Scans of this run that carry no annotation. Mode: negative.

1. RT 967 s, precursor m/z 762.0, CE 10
(299.1 7)
(331.9 9)
(372.0 15)
(387.3 30)
(392.0 6)
(405.2 41)
(406.3 37)
(409.2 8)
(411.1 14)
(454.1 9)
(464.9 6)
(468.9 7)
(470.8 18)
(492.2 6)
(495.9 10)
(517.9 6)
(531.9 9)
(533.9 11)
(541.9 9)
(561.4 9)
(567.9 7)
(573.8 8)
(577.8 28)
(597.9 13)
(601.9 16)
(621.9 10)
(642.0 22)
(657.8 13)
(661.8 7)
(681.9 15)
(701.9 23)
(702.3 13)
(715.5 100)
(716.5 53)
(721.9 23)
(761.9 62)

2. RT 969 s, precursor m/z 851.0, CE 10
(307.1 38)
(344.9 43)
(359.1 38)
(424.9 37)
(435.0 43)
(459.0 38)
(471.0 50)
(473.0 53)
(488.9 41)
(502.8 44)
(509.0 49)
(518.9 35)
(520.9 53)
(533.0 37)
(547.0 56)
(564.9 50)
(567.0 100)
(580.9 42)
(602.9 46)
(604.9 49)
(606.9 38)
(624.9 73)
(626.9 99)
(630.9 68)
(650.9 36)
(682.9 61)
(686.8 36)
(690.8 36)
(730.9 50)
(745.3 40)
(770.9 60)
(790.8 55)
(800.5 64)
(810.9 62)
(830.8 72)
(850.8 62)

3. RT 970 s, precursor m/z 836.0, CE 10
(255.2 21)
(283.3 23)
(311.3 100)
(312.3 58)
(313.0 38)
(332.0 11)
(340.5 13)
(370.0 19)
(381.9 12)
(419.1 17)
(420.2 13)
(437.2 11)
(445.0 10)
(484.0 12)
(507.9 14)
(509.2 17)
(532.0 16)
(536.8 19)
(555.9 11)
(595.9 12)
(615.9 16)
(631.8 15)
(637.8 16)
(649.8 26)
(651.8 11)
(685.9 13)
(695.9 16)
(715.9 18)
(731.8 14)
(772.9 13)
(775.5 36)
(775.8 20)
(795.8 21)
(815.9 18)
(817.8 13)
(835.9 18)

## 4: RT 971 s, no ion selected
(320.2 7)
(337.6 7)
(353.3 4)
(358.7 15)
(369.7 6)
(382.0 6)
(413.0 7)
(468.2 4)
(536.8 5)
(701.1 8)
(718.1 27)
(731.3 10)
(745.1 35)
(764.6 13)
(778.8 70)
(791.2 26)
(806.0 100)
(830.6 9)

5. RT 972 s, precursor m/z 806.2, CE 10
(255.2 100)
(257.2 9)
(282.2 6)
(283.2 21)
(333.0 8)
(352.0 7)
(453.9 5)
(462.3 31)
(475.9 6)
(508.2 47)
(746.4 82)
(806.3 5)

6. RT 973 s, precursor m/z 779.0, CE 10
(255.2 100)
(255.4 38)
(256.2 55)
(312.9 9)
(392.9 11)
(408.9 32)
(419.9 11)
(438.9 11)
(459.0 49)
(463.2 45)
(467.0 19)
(476.9 13)
(480.2 62)
(481.1 9)
(486.9 13)
(490.9 11)
(494.9 38)
(497.9 9)
(518.8 13)
(530.8 21)
(534.8 13)
(536.9 11)
(554.9 9)
(555.0 21)
(570.9 9)
(574.8 38)
(595.0 38)
(598.8 13)
(678.8 55)
(718.4 38)
(718.7 28)
(719.4 87)
(738.9 30)
(739.2 15)
(758.9 34)
(778.8 21)

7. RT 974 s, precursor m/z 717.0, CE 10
(255.2 22)
(299.1 28)
(330.9 17)
(334.9 14)
(379.0 16)
(390.9 16)
(395.0 23)
(400.9 28)
(415.0 25)
(417.0 20)
(421.0 17)
(424.9 16)
(427.0 26)
(432.9 19)
(444.9 16)
(450.9 42)
(473.0 28)
(476.9 18)
(482.9 17)
(484.9 18)
(490.9 25)
(493.0 21)
(509.0 27)
(512.9 22)
(516.9 17)
(528.8 14)
(552.9 16)
(558.9 17)
(576.9 24)
(616.9 49)
(636.9 54)
(648.9 31)
(656.9 27)
(676.8 46)
(696.9 53)
(716.9 100)

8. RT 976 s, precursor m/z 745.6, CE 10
(255.3 14)
(256.3 13)
(281.2 100)
(282.2 43)
(319.2 14)
(342.1 9)
(365.0 15)
(371.0 16)
(376.0 7)
(401.1 10)
(426.1 7)
(466.1 10)
(473.0 9)
(479.0 35)
(480.1 18)
(481.3 25)
(488.0 18)
(493.9 11)
(506.2 16)
(507.2 15)
(519.0 10)
(520.0 9)
(541.0 8)
(543.1 7)
(568.9 8)
(581.9 9)
(606.0 10)
(625.9 15)
(645.9 10)
(662.0 14)
(699.3 16)
(704.9 12)
(705.8 8)
(725.8 59)
(745.3 35)
(745.8 34)

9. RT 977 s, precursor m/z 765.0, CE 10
(255.3 34)
(343.0 26)
(357.0 23)
(385.9 26)
(391.9 29)
(401.0 36)
(415.0 30)
(426.0 23)
(427.0 55)
(452.9 41)
(457.0 24)
(466.3 64)
(480.9 22)
(491.0 41)
(500.9 62)
(520.9 45)
(540.9 74)
(544.8 32)
(559.0 33)
(560.9 52)
(577.1 27)
(580.9 57)
(584.9 34)
(601.0 43)
(604.9 26)
(624.9 44)
(644.8 74)
(665.0 46)
(684.9 30)
(704.3 26)
(704.8 43)
(705.3 30)
(718.5 29)
(724.9 45)
(744.9 41)
(764.9 100)

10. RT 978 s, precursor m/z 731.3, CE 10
(256.2 31)
(306.9 28)
(319.0 27)
(338.9 30)
(367.0 26)
(392.9 28)
(398.9 22)
(402.9 51)
(403.9 22)
(417.3 100)
(419.0 29)
(427.0 25)
(438.9 37)
(447.0 33)
(457.0 30)
(460.9 23)
(464.9 22)
(471.0 30)
(473.2 25)
(475.3 37)
(487.1 39)
(492.3 28)
(493.3 43)
(506.9 67)
(510.9 28)
(521.0 22)
(530.9 28)
(541.0 21)
(545.0 50)
(546.8 39)
(551.0 25)
(630.9 43)
(670.8 46)
(690.9 50)
(710.8 36)
(731.3 40)

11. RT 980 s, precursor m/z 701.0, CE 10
(281.2 49)
(303.0 26)
(321.0 16)
(337.0 29)
(339.1 18)
(351.0 23)
(372.9 24)
(385.0 18)
(393.0 22)
(410.9 21)
(415.1 20)
(416.9 24)
(418.2 27)
(426.9 22)
(430.9 21)
(436.1 24)
(442.9 21)
(460.9 21)
(466.9 21)
(477.0 63)
(480.9 29)
(490.9 18)
(496.9 90)
(500.9 29)
(512.9 35)
(514.9 26)
(516.9 32)
(540.9 32)
(560.9 31)
(576.9 21)
(580.9 29)
(596.9 19)
(620.9 62)
(640.9 65)
(680.8 50)
(700.9 100)

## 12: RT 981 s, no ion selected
(322.0 6)
(339.0 7)
(358.8 12)
(390.5 7)
(406.6 6)
(419.1 17)
(424.0 5)
(455.7 4)
(691.0 7)
(702.3 16)
(718.3 31)
(731.2 18)
(745.8 39)
(750.9 5)
(764.2 11)
(778.9 78)
(790.9 26)
(806.0 100)
(855.0 11)

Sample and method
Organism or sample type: Mus musculus
Acquired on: ABI Sciex 5500 QTrap
Material: embryonic eye lens
Time: embryonic day 18.5
Genotype: wild type
Method: precursor scan 255, negative mode, C18
Run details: sample source: Eye lens tissue; chromatography: Reversed phase; Thermo Accucore C18 (100 x 4.6mm, 2um)
Data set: Deficiency in glutathione peroxidase 4 (GPX4) results in abnormal lens development and newborn cataract
Accession: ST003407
